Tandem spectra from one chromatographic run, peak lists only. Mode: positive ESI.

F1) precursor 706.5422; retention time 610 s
Strong (20-100%): 173.0759, 173.1174, 175.1178, 184.0701, 243.1335, 292.2984, 313.1746, 464.2829, 553.3903, 553.4421, 555.3795, 594.3936, 669.2226, 703.4882.

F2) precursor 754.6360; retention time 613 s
Strong (20-100%): 184.0685, 209.0746, 253.0660, 254.0715. Weak (0-20%): 145.1186, 181.0469, 225.1396, 269.1003, 325.0892, 334.2100, 359.0231, 361.2677, 454.3864, 617.5982.

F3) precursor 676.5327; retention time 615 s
Strong (20-100%): 144.1713, 146.1102, 147.0849. Weak (0-20%): 99.0035, 104.9930, 116.8362, 129.0814, 147.1196, 184.0679, 345.2105, 531.3857, 645.6066, 673.4922, 674.5046.

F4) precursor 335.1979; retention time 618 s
Strong (20-100%): 93.0480, 122.0901, 133.9552, 135.9406, 180.9986, 196.9383, 208.9333, 217.0486, 219.0581, 243.0797, 245.0861, 268.9617, 291.9726, 333.3279.

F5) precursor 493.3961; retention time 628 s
Strong (20-100%): 269.1286, 381.2589, 382.2655. Weak (0-20%): 68.0847, 181.2070, 228.0317, 336.7972, 342.0497, 357.7650, 381.0844, 382.7875, 387.9859, 427.2135, 478.8246.

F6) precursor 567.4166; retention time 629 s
Strong (20-100%): 107.0643, 135.1643, 185.0734, 213.0731, 233.1447, 277.2008, 291.1534, 313.1778, 314.1785, 327.1903, 328.2001, 352.2908, 564.4387, 567.4123.

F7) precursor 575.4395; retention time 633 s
Strong (20-100%): 167.1101, 205.1588, 207.1669, 209.1312, 225.0767, 253.1767, 267.0966, 267.1580, 271.1854, 282.2865, 334.2315, 398.9885, 573.1616, 573.4205.

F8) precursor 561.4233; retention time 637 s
Strong (20-100%): 120.9886, 133.0582, 170.0457, 186.1195, 262.2416, 264.2591, 310.3095, 337.1547, 404.1874, 447.3229, 449.2842, 450.2883, 450.3154, 451.2978.

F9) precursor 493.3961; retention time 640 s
Strong (20-100%): 381.2588. Weak (0-20%): 191.0214, 213.0806, 217.8172, 233.7764, 242.8084, 251.1596, 254.2115, 269.1323, 346.1101, 382.2625, 421.2075, 490.3978, 491.4086.

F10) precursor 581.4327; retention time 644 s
Strong (20-100%): 225.0715, 313.1778, 314.1795, 341.2096, 342.2129, 578.4442. Weak (0-20%): 197.0746, 226.0742, 263.1910, 265.1705, 291.2221, 299.2684, 353.1889, 371.2146.

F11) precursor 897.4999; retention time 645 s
Strong (20-100%): 563.2249, 564.2288, 619.2861, 620.2898, 675.3480. Weak (0-20%): 237.1493, 291.8361, 379.0949, 415.1714, 472.2494, 563.3113, 676.3492, 711.2772, 731.4182.

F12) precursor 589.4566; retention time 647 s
Strong (20-100%): 131.0713, 137.1328, 139.0781, 159.1167, 173.0885, 264.1636, 283.1831, 474.3068, 475.3111, 509.7612, 529.4246, 530.3732, 530.4220, 587.4340.

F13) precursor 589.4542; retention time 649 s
Strong (20-100%): 137.1237, 149.1295, 245.1530, 247.1660, 263.1609, 265.1795, 474.3065, 475.3130, 529.4254, 530.3759, 531.3803, 534.3897, 587.4242, 587.4932.

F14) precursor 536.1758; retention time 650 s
Strong (20-100%): 149.0370, 167.0502, 221.0779, 281.0486, 283.0391, 299.0569, 300.0597, 301.0594, 302.0570, 344.9705, 359.0251, 415.0297, 417.0304. Weak (0-20%): 345.9726.

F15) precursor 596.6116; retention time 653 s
Strong (20-100%): 95.0798, 221.0883, 236.9502, 252.2702, 265.2726, 283.2536, 311.2894, 312.2904, 312.3234, 313.3193, 338.3400, 356.0625, 460.1895, 594.5837.

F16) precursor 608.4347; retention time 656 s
Strong (20-100%): 149.1124, 239.0927, 240.0935, 241.8818, 299.0548, 303.1979, 311.2919, 322.1616, 349.2552, 355.0674, 357.0618, 415.0392, 418.9828, 483.7261.

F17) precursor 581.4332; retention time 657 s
Strong (20-100%): 313.1784, 341.2065, 342.2121. Weak (0-20%): 195.1370, 219.1685, 263.1949, 264.1975, 268.2911, 283.1918, 291.2245, 314.1790, 343.2121, 474.3152, 578.4430.

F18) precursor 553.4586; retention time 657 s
Strong (20-100%): 109.0547, 181.0430, 313.1813, 314.1738. Weak (0-20%): 108.0463, 137.0489, 176.1248, 183.0622, 199.0576, 239.2646, 298.3428, 414.9332, 550.6345, 551.6282.

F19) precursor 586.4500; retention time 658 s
Strong (20-100%): 117.9959, 167.1075, 201.1554, 265.1777, 336.1109, 469.2815, 474.3085, 475.3147. Weak (0-20%): 111.0366, 139.0724, 179.1132, 197.0791, 298.3085, 530.3765.

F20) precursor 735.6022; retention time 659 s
Strong (20-100%): 184.0668, 235.0563, 253.0682, 391.2552, 392.2630, 409.2678, 521.3909, 522.3978. Weak (0-20%): 254.0648, 262.0193, 279.1291, 393.2626, 523.3889, 651.5281.

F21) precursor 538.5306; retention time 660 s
Strong (20-100%): 264.2642. Weak (0-20%): 95.1012, 236.2526, 252.2645, 256.2585, 265.2652, 266.2653, 282.2760, 283.2735, 299.0564, 300.0641, 319.1016, 492.2525, 502.4815.

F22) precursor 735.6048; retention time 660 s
Strong (20-100%): 184.0677, 253.0664, 279.1259, 363.2664, 391.2531, 392.2540, 409.2656, 521.3926, 522.3956, 651.5330. Weak (0-20%): 163.0688, 335.2002, 652.5267, 732.4215.

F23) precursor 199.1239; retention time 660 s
Strong (20-100%): 103.0450, 121.0544, 130.0643, 151.0527, 156.0638, 168.0788, 169.0700, 170.0630, 170.0942, 171.1155, 172.1089, 183.0890, 184.0973, 185.1110.

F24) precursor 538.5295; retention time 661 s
Strong (20-100%): 264.2651, 265.2672, 282.2758. Weak (0-20%): 119.9994, 236.2325, 252.2631, 253.2668, 256.2607, 264.8258, 265.0266, 266.2726, 283.2759, 299.0551, 520.4975.

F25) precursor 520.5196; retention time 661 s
Strong (20-100%): 264.2644, 282.2770. Weak (0-20%): 51.9153, 107.0787, 121.0960, 151.1432, 217.8375, 236.2343, 253.2477, 265.2678, 283.2730, 297.0836, 499.3850, 502.4842.

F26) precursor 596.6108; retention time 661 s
Strong (20-100%): 89.9722, 141.1579, 226.2209, 289.2792, 312.3065, 312.3297, 313.3314, 326.3462, 338.2231, 341.3661, 342.3040, 430.1180, 593.5658, 593.8809.

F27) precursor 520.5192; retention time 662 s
Strong (20-100%): 264.2654, 265.2668, 282.2754. Weak (0-20%): 122.0989, 151.0358, 157.1407, 167.0541, 169.1616, 211.2028, 256.2546, 256.2721, 283.2743, 319.2656, 518.3875.

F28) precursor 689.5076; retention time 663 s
Strong (20-100%): 184.0669, 221.1420, 239.0471, 241.0642, 242.0735, 315.1250, 323.2910, 365.2253, 577.3632, 689.4979. Weak (0-20%): 151.1434, 185.0792, 258.0771, 297.1355.

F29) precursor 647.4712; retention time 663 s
Strong (20-100%): 231.0889, 252.2698, 259.3219, 262.2508, 264.2624, 265.2492, 280.2653, 282.1871, 282.2731, 513.4077, 520.0648, 599.6313, 612.5793, 647.4633.

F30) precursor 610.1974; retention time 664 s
Strong (20-100%): 221.0821, 239.0906, 299.0587, 355.0681, 356.0698, 357.0641. Weak (0-20%): 149.0396, 167.0501, 240.0926, 267.0002, 281.0435, 282.0548, 373.0754, 418.9958.

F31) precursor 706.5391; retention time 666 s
Strong (20-100%): 119.0749, 122.0877, 184.0681, 201.1191, 219.1167, 249.2365, 286.1387, 304.1447, 350.1633, 462.2819, 463.2851, 594.3901, 667.2351, 704.5383.

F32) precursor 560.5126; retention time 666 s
Strong (20-100%): 133.0778, 139.0056, 179.0789, 253.1180, 264.2661, 305.1135, 359.0611, 451.8162, 461.2617, 488.1957, 496.0827, 500.4438, 517.4540, 558.4890.

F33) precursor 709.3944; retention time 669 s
Strong (20-100%): 162.8150, 177.1222, 208.1316, 215.1357, 217.1100, 287.1471, 334.3232, 356.2882, 467.3323, 549.3625, 667.2293, 705.5513, 706.5273, 707.4877.

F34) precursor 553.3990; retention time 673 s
Strong (20-100%): 133.0792, 166.0807, 263.1955, 287.2100, 299.0623, 300.0471, 313.1746, 324.0968, 337.0242, 359.7478, 521.9035, 550.6268, 551.4421, 551.6312.

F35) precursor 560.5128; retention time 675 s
Strong (20-100%): 111.1123, 195.2014, 276.1732, 379.0835, 407.7357, 461.4113, 478.3811, 486.3775, 498.5584, 507.4692, 514.7331, 533.1854, 558.2861, 558.5184.

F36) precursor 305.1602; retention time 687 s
Strong (20-100%): 113.0527, 188.9013, 212.2329, 213.2254, 221.2037, 239.1543, 248.1257, 250.0190, 261.1412, 273.9919, 274.1566, 277.0830, 289.1031, 292.1115.

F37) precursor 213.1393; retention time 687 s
Strong (20-100%): 116.0440, 129.0452, 156.0573, 157.0870, 169.0837, 170.0835, 183.0829, 185.0905, 186.0844, 186.1197, 196.1018, 197.1034, 197.1352, 198.1124.

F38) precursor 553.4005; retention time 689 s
Strong (20-100%): 115.9625, 129.9803, 181.0504, 193.1302, 200.9553, 221.1266, 236.9194, 290.0340, 313.1739, 316.1724, 478.4197, 550.6227, 551.4899, 551.6311.

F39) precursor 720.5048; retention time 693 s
Strong (20-100%): 165.0849, 171.1313, 184.0671, 197.1187, 210.0939, 362.2769, 551.3200, 607.3881, 608.4051, 664.4370, 706.5515, 716.5555, 717.5298, 718.5345.

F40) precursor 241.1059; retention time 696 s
Strong (20-100%): 98.9582, 112.0771, 123.9415, 151.1287, 157.1008, 183.9981, 199.1224, 200.1246, 210.1080, 211.1172, 222.8880, 223.1186, 224.1261, 226.1374.

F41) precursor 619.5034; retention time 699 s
Strong (20-100%): 115.1029, 165.1205, 175.1469, 221.1357, 253.1685, 309.1859, 311.2990, 313.1834, 323.2446, 338.3291, 415.7652, 501.4945, 557.4520, 617.4706.

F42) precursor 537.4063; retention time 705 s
Strong (20-100%): 129.1740, 129.9803, 145.9515, 177.1033, 256.2603, 264.2668, 266.2848, 284.2852, 297.1484, 311.0707, 321.0305, 342.2154, 352.1725, 359.0287.

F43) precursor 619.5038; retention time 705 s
Strong (20-100%): 165.0130, 178.0844, 311.2883, 331.9732, 444.3070, 507.3566, 577.3311, 580.3430, 590.5977, 603.1475, 611.4775, 616.5208, 617.4695, 617.6426.

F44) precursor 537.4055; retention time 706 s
Strong (20-100%): 129.9870, 185.0001, 218.8955, 256.2591, 266.2746, 281.2945, 282.2684, 284.2876, 294.1105, 297.2031, 307.2086, 366.1334, 369.1967, 522.5173.

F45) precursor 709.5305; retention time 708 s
Strong (20-100%): 159.1346, 237.1527, 267.8260, 276.1634, 319.1919, 337.2000, 351.2253, 355.2133, 607.3873, 652.4752, 663.4507, 664.4633, 687.4794, 706.5138.

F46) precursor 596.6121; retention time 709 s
Strong (20-100%): 111.9047, 171.0666, 214.1044, 218.9525, 223.0548, 226.9434, 295.9814, 311.2908, 312.3227, 313.3247, 330.2441, 338.3486, 340.3534, 371.2313.

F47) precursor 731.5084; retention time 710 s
Strong (20-100%): 184.0694, 392.2986, 685.4483, 686.4426, 687.4442, 688.4395. Weak (0-20%): 103.0716, 165.0955, 300.7341, 339.3137, 346.1663, 663.4592, 686.5163, 727.5374.

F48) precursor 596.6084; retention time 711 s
Strong (20-100%): 117.0880, 185.1115, 207.1080, 217.1509, 226.9457, 268.8232, 283.2559, 311.2933, 312.3190, 363.3224, 457.3135, 458.3693, 468.2873, 501.3299.

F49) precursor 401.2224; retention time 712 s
Strong (20-100%): 199.0699, 221.9734, 265.9597, 278.0736, 283.2566, 340.1460, 344.6595, 352.6793, 353.0126, 353.1758, 353.6757, 354.1679, 399.2625, 399.3130.

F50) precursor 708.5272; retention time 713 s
Strong (20-100%): 115.0643, 317.2450, 337.1915, 429.2554, 552.3349, 566.9019, 607.3842, 608.3915, 663.4626, 664.4636, 687.4207, 688.4550, 705.5146, 706.5195.

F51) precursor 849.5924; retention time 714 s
Strong (20-100%): 184.0676, 184.1082, 185.1025, 186.1197, 186.2145, 187.1204, 188.1379, 189.1327, 190.1526. Weak (0-20%): 205.1026, 307.9727, 376.1600, 846.6389, 847.5746.

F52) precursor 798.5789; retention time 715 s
Strong (20-100%): 134.0904, 136.1055, 137.1016, 184.0685, 798.5816. Weak (0-20%): 130.1503, 161.1407, 186.1193, 213.1436, 350.1922, 354.1236, 368.1999, 607.3903, 663.4692.

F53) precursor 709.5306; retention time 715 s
Strong (20-100%): 107.8664, 169.0704, 278.2063, 279.0831, 337.1928, 348.2440, 447.2594, 484.9951, 496.4316, 552.3420, 566.8920, 607.3843, 652.4683, 663.4537.

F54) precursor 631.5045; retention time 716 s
Strong (20-100%): 107.9595, 123.0943, 124.0719, 156.9807, 159.1268, 166.0830, 203.0619, 511.3122, 520.3692, 521.3827, 567.8641, 589.8676, 629.4758, 629.6459.

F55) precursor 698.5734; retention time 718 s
Strong (20-100%): 253.0660, 309.1283, 352.2387, 408.3078. Weak (0-20%): 168.9442, 181.0413, 207.0683, 235.0541, 254.0671, 255.0877, 271.0952, 315.9607, 481.3624, 617.3864.

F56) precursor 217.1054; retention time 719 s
Strong (20-100%): 114.0679, 133.0700, 145.0728, 149.9691, 161.1034, 171.0912, 172.1008, 174.0823, 174.1200, 184.1114, 186.1217, 187.1201, 200.0879, 215.1570.

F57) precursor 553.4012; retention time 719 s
Strong (20-100%): 111.1102, 133.0815, 181.1190, 207.1769, 263.1940, 311.2958, 312.3041, 313.1758, 355.0670, 471.3365, 488.3675, 513.2585, 550.6248, 551.6258.

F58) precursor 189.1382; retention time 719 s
Strong (20-100%): 103.0511, 118.0602, 129.0635, 131.0691, 146.0910, 159.0871, 160.0143, 160.1027, 171.0855, 172.1033, 173.1026, 174.1086, 187.1201, 189.1348.

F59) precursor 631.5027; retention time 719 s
Strong (20-100%): 114.1295, 129.0861, 186.1281, 190.1203, 200.0964, 205.1088, 247.0897, 295.1119, 302.2464, 438.4686, 519.3546, 570.5537, 606.4904, 629.4750.

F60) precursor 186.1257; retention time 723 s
Strong (20-100%): 115.0518, 116.9626, 128.9595, 143.0642, 145.0864, 155.0627, 169.0686, 171.0869, 171.0936, 172.1069, 173.1186, 174.1073, 184.1065, 186.1232.

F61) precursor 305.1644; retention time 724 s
Strong (20-100%): 113.0541, 113.0818, 115.0559, 115.9583, 139.0666, 158.9714, 175.1127, 182.0786, 238.0019, 248.0756, 287.1411, 303.1842, 303.2119, 305.1622.

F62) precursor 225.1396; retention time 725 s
Strong (20-100%): 150.9573, 151.0355, 170.0786, 171.0660, 171.0954, 183.0868, 194.0911, 198.1115, 200.1015, 208.1110, 209.1100, 210.1147, 211.1131, 223.1225.

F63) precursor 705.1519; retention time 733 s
Strong (20-100%): 104.1180, 133.0788, 141.0891, 175.1098, 207.0933, 209.1340, 235.1281, 235.1891, 282.0558, 286.1368, 429.0904, 515.4590, 701.6660, 701.9138.

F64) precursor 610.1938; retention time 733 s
Strong (20-100%): 115.0664, 146.1124, 239.0993, 257.8365, 281.0446, 355.0699, 356.0713, 373.0818, 415.0320, 447.2017, 610.1993. Weak (0-20%): 191.1224, 264.9192, 607.3788.

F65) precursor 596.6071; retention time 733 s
Strong (20-100%): 133.0799, 158.9645, 177.1087, 177.1535, 207.0618, 250.9286, 254.8963, 311.2939, 311.3371, 312.2974, 312.3254, 358.1448, 532.2521, 547.6929.

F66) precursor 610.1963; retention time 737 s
Strong (20-100%): 133.0653, 146.1103, 225.0405, 227.0356, 239.0866, 280.7248, 297.1694, 299.0569, 311.2943, 323.9391, 355.0632, 356.0674, 503.2517, 608.0589.

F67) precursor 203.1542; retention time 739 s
Strong (20-100%): 100.9772, 121.0830, 128.0506, 133.0608, 147.0981, 157.0657, 158.0937, 171.0878, 173.1031, 174.1003, 185.1050, 187.1174, 189.1504, 190.1066.

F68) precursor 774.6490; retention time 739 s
Strong (20-100%): 184.0695. Weak (0-20%): 153.1606, 164.0017, 177.1036, 185.0717, 194.9986, 208.1316, 233.1772, 348.1485, 572.0258, 634.8547, 729.4880, 772.5421, 772.5848.

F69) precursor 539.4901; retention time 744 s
Strong (20-100%): 121.0979, 123.1096, 129.9810, 158.9585, 184.8864, 248.2380, 265.2560, 267.8904, 273.2476, 281.2977, 288.0076, 307.2363, 400.9855, 536.6028.

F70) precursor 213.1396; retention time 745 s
Strong (20-100%): 110.9275, 117.0662, 130.0391, 147.0277, 169.0731, 183.0882, 184.0883, 185.1021, 186.0849, 195.0860, 197.1058, 198.1174, 209.1022, 213.1436.

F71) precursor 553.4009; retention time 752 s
Strong (20-100%): 113.1249, 153.0202, 224.1281, 242.1482, 254.1255, 270.2735, 289.1067, 313.1786, 315.1929, 547.3449, 550.6230, 551.4619, 551.6290, 553.3959.

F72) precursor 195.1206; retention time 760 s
Strong (20-100%): 109.0726, 110.0890, 122.0876, 135.0972, 137.1119, 150.1219, 152.0642, 153.0570, 162.0059, 164.1376, 168.0839, 178.0578, 181.0819, 182.0818.

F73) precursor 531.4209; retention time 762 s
Strong (20-100%): 104.9930, 122.9995, 184.8787, 232.9766, 251.8502, 264.2692, 266.0900, 334.1920, 337.2066, 357.0620, 449.1726, 487.3607, 529.3379, 529.4295.

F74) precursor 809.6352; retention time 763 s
Strong (20-100%): 146.1102, 172.1295, 184.0655, 235.0871, 239.1392, 261.0707, 279.0864, 297.0906, 307.0784, 325.0901, 337.3055, 381.1510, 382.1540, 743.5499.

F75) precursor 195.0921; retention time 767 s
Strong (20-100%): 122.0902, 133.0496, 136.0753, 149.1202, 150.1225, 151.0568, 151.1166, 164.0387, 167.0665, 178.0609, 179.0580, 181.0849, 182.0778, 183.0953.

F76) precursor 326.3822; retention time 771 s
Strong (20-100%): 75.9332, 107.0767, 107.9596, 159.0868, 182.0867, 183.0545, 215.8803, 243.7607, 259.1101, 262.2162, 281.8659, 284.2860, 324.1458, 324.1754.

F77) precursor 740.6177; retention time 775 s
Strong (20-100%): 122.0893, 193.0461, 221.0417, 239.0516, 257.0626, 258.0630, 369.1927, 684.4932. Weak (0-20%): 124.0787, 167.1721, 267.0807, 320.8632, 368.3682, 476.7722.

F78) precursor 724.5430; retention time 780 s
Strong (20-100%): 184.0719, 239.0488, 361.2713, 362.2748, 364.2598. Weak (0-20%): 74.0979, 108.0765, 109.0951, 117.0838, 119.0789, 129.9805, 134.0808, 203.1748, 257.1955.

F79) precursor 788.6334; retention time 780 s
Strong (20-100%): 184.0681. Weak (0-20%): 75.9523, 149.0082, 156.9860, 177.1142, 183.1300, 183.2081, 184.9898, 185.0736, 185.0874, 339.2918, 531.4965, 551.4723, 740.5637.

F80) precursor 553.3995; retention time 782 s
Strong (20-100%): 119.9512, 129.9839, 205.1970, 218.0724, 229.1479, 263.1995, 263.2256, 313.1817, 333.9448, 372.1699, 405.3048, 474.3428, 550.6274, 551.6413.

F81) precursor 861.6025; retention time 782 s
Strong (20-100%): 107.9578, 226.9460, 244.1714, 263.0776, 283.0233, 307.0854, 325.0889, 334.1017, 526.4408, 604.5327, 637.5000, 795.5115, 858.6207, 859.6656.

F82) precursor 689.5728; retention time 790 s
Strong (20-100%): 184.0674. Weak (0-20%): 103.0692, 124.9937, 183.8197, 184.0247, 185.0709, 227.0505, 292.0911, 366.1415, 390.1956, 435.2245, 481.2135, 484.5624, 494.1302.

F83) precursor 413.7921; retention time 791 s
Strong (20-100%): 295.1869, 299.1953, 313.2016, 321.2066, 323.2207, 331.2142, 335.1821, 339.2157, 340.2252, 341.2307, 345.1924, 345.2202, 357.2241, 359.2451.

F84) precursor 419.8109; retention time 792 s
Strong (20-100%): 279.1999, 299.6712, 319.1870, 331.2100, 337.2069, 339.2213, 340.2199, 343.1926, 344.0656, 358.7141, 389.2648, 390.2821, 404.3078, 409.2956.

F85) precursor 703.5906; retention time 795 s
Strong (20-100%): 184.0683, 337.2707. Weak (0-20%): 104.1060, 128.9796, 157.1403, 183.0839, 185.0667, 219.2137, 252.2764, 338.2736, 410.8627, 427.9994, 496.9866, 582.8679.

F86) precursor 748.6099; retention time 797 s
Strong (20-100%): 184.0680, 361.2696. Weak (0-20%): 118.0653, 125.9964, 185.0773, 249.2143, 252.0175, 339.2850, 340.2934, 387.2829, 446.7471, 606.4749, 680.0499, 703.4746.

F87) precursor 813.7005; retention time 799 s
Strong (20-100%): 184.0683, 185.0674. Weak (0-20%): 58.0386, 125.0957, 168.0632, 204.0774, 215.0506, 220.9284, 339.2744, 339.3139, 419.2486, 715.9358, 760.5488, 795.5134.

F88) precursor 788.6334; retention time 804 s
Strong (20-100%): 121.0916, 138.0431, 184.0668, 185.0702, 274.0939, 321.2730, 336.1733, 420.0436, 603.5240, 604.5410, 666.6273, 703.9824. Weak (0-20%): 581.7446, 597.4640.

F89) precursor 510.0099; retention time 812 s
Strong (20-100%): 168.9724, 215.1471, 346.9612, 356.1489, 362.9772, 376.4615, 410.7328, 427.9214, 429.3630, 450.9409, 451.4861, 473.8400, 484.4966, 485.8683.

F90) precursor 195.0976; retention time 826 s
Strong (20-100%): 101.9431, 112.9569, 140.9473, 149.0540, 150.9181, 153.0323, 153.9369, 156.0697, 167.0742, 171.0439, 174.9309, 175.9297, 176.9710, 177.9330.

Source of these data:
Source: Homo sapiens
Mass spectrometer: maXis
This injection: clinical group: cystic fibrosis; material: sputum; extract: ethyl acetate then methanol
Dataset: Old Sputum Longitudinal
Accession: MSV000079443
